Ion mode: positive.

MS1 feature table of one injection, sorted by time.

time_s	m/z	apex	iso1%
633	1353.751	2.6e1	-
633	279.237	2.4e1	-
633	369.156	2.2e1	-
633	735.311	2.2e1	-
633	141.003	1.5e1	-
633	710.419	1.4e1	-
633	471.097	1.4e1	-
633	741.268	1.3e1	-
634	366.150	5.2e1	43
634	733.314	4.9e1	-
634	1042.523	3.7e1	117
634	702.356	3.2e1	-
634	729.303	2.2e1	-
634	707.835	2.1e1	-
634	633.301	1.9e1	-
634	732.805	1.8e1	-
634	1408.663	1.8e1	-
634	1070.494	1.7e1	-
634	735.294	1.6e1	-
634	1380.710	1.5e1	-
634	1375.743	3.2e1	-
634	678.383	2.8e1	-
634	730.798	2.6e1	-
634	365.653	2.5e1	-
634	1045.520	2.4e1	-
634	358.156	2.1e1	-
634	269.179	1.7e1	-
634	573.249	1.5e1	-
634	773.290	1.2e1	-
634	453.256	1.1e1	-
635	779.301	1.7e1	-
635	186.966	5.0e1	-
636	143.967	1.8e1	-
636	101.075	1.5e1	-
636	571.252	1.8e1	-
636	112.517	1.5e1	-
636	668.359	1.3e1	-
637	130.975	2.3e1	-
637	468.315	1.7e1	-
638	733.303	2.1e1	-
638	112.521	1.3e1	-
639	516.328	1.9e1	-
639	111.987	1.5e1	-
639	366.651	1.4e1	-
640	497.312	4.6e1	-
641	115.970	1.9e1	-
641	335.267	5.2e1	-
641	111.522	2.7e1	-
641	696.420	2.5e1	-
641	735.309	1.4e1	-
641	573.250	1.3e1	-
642	704.340	3.3e1	-
642	367.654	3.2e1	-
642	154.997	1.5e1	-
642	492.280	1.4e1	-
643	182.990	1.7e1	-
644	117.962	1.2e1	-
645	141.964	4.6e1	-
646	128.955	4.0e1	-
647	520.274	3.8e1	-
647	184.990	2.2e1	-
647	158.009	2.1e1	-
647	114.977	1.2e1	-
648	115.970	2.9e1	-
650	186.962	4.1e1	-
650	241.888	1.8e1	-
650	113.016	1.4e1	-
651	186.965	4.0e1	-
651	100.014	1.1e1	-
652	110.020	4.3e1	-
652	154.995	1.4e1	-
652	156.997	1.4e1	-
653	111.987	1.7e1	-
653	520.285	1.7e1	-
654	139.992	3.4e1	-
656	184.992	2.3e1	-
656	348.143	1.1e1	-
656	140.962	1.1e1	-
656	577.280	2.8e1	-
656	595.287	1.1e1	-
659	141.966	5.0e1	14
659	158.012	1.7e1	-
659	165.992	1.3e1	-
660	130.011	1.2e1	-
660	169.982	1.5e1	-
662	159.970	1.2e1	-
662	130.016	1.1e1	-
663	696.424	1.6e1	-
663	112.521	1.4e1	-
664	156.996	1.2e1	-
664	355.298	1.2e1	-
665	505.261	2.3e1	-
665	558.180	1.3e1	-
666	141.002	1.7e1	-
667	505.253	1.6e1	-
667	115.969	2.5e1	-
668	139.992	3.9e1	-
669	113.017	1.8e1	-
669	165.993	1.5e1	-
669	143.966	2.1e1	-
